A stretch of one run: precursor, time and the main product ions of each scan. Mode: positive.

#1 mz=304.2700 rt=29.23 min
111.112 7
145.124 8
163.132 6
176.176 7
191.044 12
203.248 9
242.180 5
246.238 6
247.289 6
248.148 9
258.326 12
262.330 6
268.238 41
270.119 4
272.117 4
276.141 6
286.249 58
287.250 100

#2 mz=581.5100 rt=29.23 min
337.027 13
393.090 32
469.122 11
525.185 100

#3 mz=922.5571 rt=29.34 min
262.181 10
286.162 8
292.244 6
303.295 4
567.606 5
586.749 7
624.585 5
629.428 6
640.510 6
643.460 43
644.241 30
717.687 7
718.526 12
751.004 4
792.294 11
819.457 12
827.550 6
834.559 6
878.573 10
887.691 21
904.105 5
905.664 100
913.403 12
922.566 75

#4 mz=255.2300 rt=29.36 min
157.165 6
171.142 7
185.193 6
191.151 6
199.151 7
201.227 8
209.164 10
219.184 24
237.194 100

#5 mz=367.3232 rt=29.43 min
277.229 13
295.218 100
313.255 9
349.281 10

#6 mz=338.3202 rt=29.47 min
97.128 5
149.160 5
163.144 6
165.125 5
183.176 12
184.146 7
203.154 6
212.078 5
226.121 10
227.111 5
228.124 4
236.195 4
240.174 12
249.222 6
255.291 4
265.186 6
267.207 7
268.323 8
281.187 6
282.310 8
285.284 6
292.160 6
293.314 8
296.162 8
302.304 9
304.320 5
320.258 100
321.355 85

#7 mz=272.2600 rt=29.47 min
91.073 43
98.976 62
136.954 55
138.143 48
151.963 51
159.159 86
168.010 100
184.038 58
232.965 48
258.012 47

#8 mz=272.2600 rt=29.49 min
254.288 11
255.225 100

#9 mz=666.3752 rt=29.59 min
271.208 7
279.117 8
335.180 11
433.158 4
453.127 7
509.190 36
565.253 16
621.316 100

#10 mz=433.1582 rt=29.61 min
223.064 4
244.993 6
279.112 12
321.080 18
335.195 18
377.126 100
415.292 6

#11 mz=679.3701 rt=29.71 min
195.228 42
255.209 17
297.256 18
318.218 17
336.289 26
337.223 8
338.172 9
351.266 20
353.304 18
365.191 16
400.211 22
401.041 9
461.294 56
468.320 13
493.439 15
549.354 13
551.622 15
605.395 8
619.445 52
622.153 18
623.344 74
632.582 23
634.509 21
644.364 32
647.167 38
647.871 19
661.379 65
662.550 100

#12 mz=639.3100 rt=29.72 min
331.134 10
377.095 4
387.197 16
433.158 24
526.189 8
527.192 16
582.251 27
583.255 100
639.319 49

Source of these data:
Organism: Mus musculus
Acquired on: LTQ Orbitrap Velos
Preparation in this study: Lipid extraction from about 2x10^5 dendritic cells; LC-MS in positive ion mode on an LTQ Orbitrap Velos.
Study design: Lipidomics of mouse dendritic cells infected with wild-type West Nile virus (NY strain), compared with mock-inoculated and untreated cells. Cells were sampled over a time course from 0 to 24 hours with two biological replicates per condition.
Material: dendritic cells
Time: 12 h
Method: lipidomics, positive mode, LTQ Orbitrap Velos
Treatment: mock inoculum
Title: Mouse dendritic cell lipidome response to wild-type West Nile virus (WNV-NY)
